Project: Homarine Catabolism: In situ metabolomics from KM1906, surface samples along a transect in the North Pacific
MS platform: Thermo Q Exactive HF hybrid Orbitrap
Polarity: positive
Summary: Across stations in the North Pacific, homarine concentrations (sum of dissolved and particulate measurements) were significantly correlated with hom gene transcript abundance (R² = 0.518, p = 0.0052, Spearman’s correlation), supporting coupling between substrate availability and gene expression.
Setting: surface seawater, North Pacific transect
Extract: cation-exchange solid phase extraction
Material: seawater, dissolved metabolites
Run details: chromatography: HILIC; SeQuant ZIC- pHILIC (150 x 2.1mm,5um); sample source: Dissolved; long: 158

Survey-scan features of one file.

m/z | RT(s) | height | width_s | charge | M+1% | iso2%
95.024 | 454 | 1.5e5 | 78 | - | - | -
96.081 | 458 | 3.3e5 | 13 | - | - | -
89.108 | 459 | 2.0e5 | 44 | - | - | -
140.034 | 460 | 3.3e5 | 21 | 1 | 8 | -
139.143 | 460 | 1.8e5 | 13 | 1 | 12 | -
128.071 | 460 | 1.1e5 | 23 | - | - | -
86.061 | 461 | 2.4e5 | 65 | - | - | -
124.087 | 464 | 5.1e5 | 284 | - | - | -
127.050 | 464 | 1.3e5 | 20 | - | - | -
208.116 | 470 | 2.1e5 | 20 | 1 | 11 | -
167.154 | 470 | 1.4e5 | 163 | - | - | -
139.143 | 471 | 2.1e5 | 13 | - | - | -
191.089 | 471 | 1.9e5 | 20 | - | - | -
163.050 | 481 | 1.9e5 | 20 | 1 | 11 | -
96.081 | 482 | 2.8e5 | 6 | - | - | -
138.055 | 482 | 1.8e5 | 23 | - | - | -
190.050 | 483 | 2.5e5 | 21 | - | - | -
70.066 | 484 | 3.1e5 | 22 | - | - | -
126.895 | 484 | 1.7e5 | 7 | - | - | -
96.081 | 485 | 2.8e5 | 9 | - | - | -
190.107 | 486 | 5.9e5 | 182 | - | - | -
124.897 | 490 | 2.2e5 | 24 | - | - | -
112.040 | 491 | 1.0e5 | 6 | - | - | -
95.024 | 495 | 1.1e5 | 16 | - | - | -
64.016 | 497 | 1.8e5 | 92 | - | - | -
89.108 | 497 | 1.5e5 | 50 | - | - | -
126.895 | 498 | 1.6e5 | 9 | - | - | -
105.074 | 499 | 1.6e5 | 211 | - | - | -
222.112 | 499 | 1.2e5 | 21 | - | - | -
141.113 | 499 | 9.6e4 | 110 | - | - | -
139.050 | 503 | 4.7e5 | 21 | - | - | -
87.092 | 503 | 1.8e5 | 30 | - | - | -
96.081 | 504 | 2.4e5 | 6 | - | - | -
112.040 | 504 | 1.4e5 | 16 | - | - | -
104.071 | 505 | 3.6e6 | 241 | - | - | -
95.024 | 505 | 1.1e5 | 6 | - | - | -
123.085 | 505 | 8.8e4 | 19 | - | - | -
200.112 | 506 | 2.4e5 | 18 | 1 | 8 | -
152.057 | 507 | 1.3e5 | 19 | - | - | -
122.081 | 508 | 2.1e6 | 19 | - | - | -
154.057 | 508 | 9.9e4 | 19 | - | - | -
155.054 | 509 | 5.0e6 | 20 | 1 | 4 | -
177.036 | 510 | 1.1e6 | 19 | - | - | -
140.034 | 510 | 2.3e5 | 20 | - | - | -
112.062 | 510 | 1.9e5 | 15 | - | - | -
212.074 | 510 | 8.4e4 | 29 | - | - | -
96.081 | 511 | 2.4e5 | 6 | - | - | -
80.132 | 512 | 2.5e5 | 7 | - | - | -
70.066 | 513 | 2.7e5 | 21 | - | - | -
121.032 | 514 | 5.5e5 | 19 | 1 | 6 | 6
130.159 | 514 | 1.3e5 | 245 | - | - | -
86.061 | 515 | 2.4e5 | 30 | - | - | -
126.137 | 517 | 1.0e6 | 19 | 1 | 5 | -
80.132 | 517 | 3.3e5 | 11 | - | - | -
125.130 | 517 | 8.9e4 | 19 | - | - | -
144.982 | 520 | 2.1e5 | 156 | - | - | -
125.071 | 520 | 1.7e5 | 206 | - | - | -
154.050 | 521 | 1.1e5 | 26 | - | - | -
100.112 | 522 | 1.4e5 | 231 | - | - | -
160.097 | 522 | 1.0e5 | 18 | - | - | -
128.954 | 524 | 3.2e5 | 44 | - | - | -
180.984 | 524 | 1.6e5 | 17 | - | - | -
234.077 | 527 | 7.0e5 | 243 | - | - | -
86.061 | 528 | 2.5e5 | 9 | - | - | -
96.081 | 528 | 2.2e5 | 19 | - | - | -
278.903 | 528 | 1.3e5 | 40 | - | - | -
106.087 | 529 | 3.4e5 | 25 | 1 | 5 | -
62.982 | 529 | 1.2e5 | 44 | - | - | -
95.024 | 532 | 1.6e5 | 24 | - | - | -
138.973 | 533 | 3.9e5 | 19 | - | - | -
224.128 | 534 | 1.2e5 | 18 | 1 | 10 | -
122.108 | 535 | 1.4e5 | 4 | - | - | -
113.035 | 538 | 1.1e5 | 17 | - | - | -
119.069 | 541 | 1.4e5 | 8 | - | - | -
237.936 | 544 | 4.4e5 | 15 | 1 | 6 | -
194.085 | 546 | 3.1e5 | 198 | - | - | -
111.092 | 546 | 2.8e5 | 15 | - | - | -
212.095 | 548 | 4.2e6 | 236 | 1 | 7 | -
116.071 | 548 | 7.8e5 | 18 | 1 | 6 | -
119.069 | 548 | 1.4e5 | 17 | - | - | -
713.067 | 548 | 9.6e4 | 8 | - | - | -
123.115 | 549 | 5.7e6 | 17 | 1 | 6 | 1
122.108 | 549 | 1.3e6 | 18 | - | - | -
121.102 | 549 | 3.3e5 | 17 | - | - | -
87.092 | 549 | 1.5e5 | 154 | - | - | -
373.095 | 549 | 8.8e4 | 16 | - | - | -
112.040 | 550 | 1.2e6 | 16 | 1 | 6 | -
194.118 | 550 | 5.2e5 | 23 | 1 | 11 | -
265.177 | 550 | 1.0e5 | 82 | 1 | 17 | -
76.103 | 550 | 1.0e5 | 17 | - | - | -
77.110 | 551 | 3.8e5 | 17 | - | - | -
61.040 | 551 | 2.2e5 | 110 | - | - | -
96.081 | 552 | 2.0e5 | 10 | - | - | -
75.056 | 553 | 2.0e5 | 132 | - | - | -
80.948 | 558 | 3.8e5 | 32 | - | - | -
82.945 | 558 | 1.5e5 | 32 | - | - | -
292.035 | 559 | 1.2e5 | 35 | - | - | -
189.950 | 563 | 2.7e5 | 15 | - | - | -
191.948 | 564 | 2.6e5 | 15 | 1 | 5 | -
111.092 | 565 | 2.8e5 | 48 | - | - | -
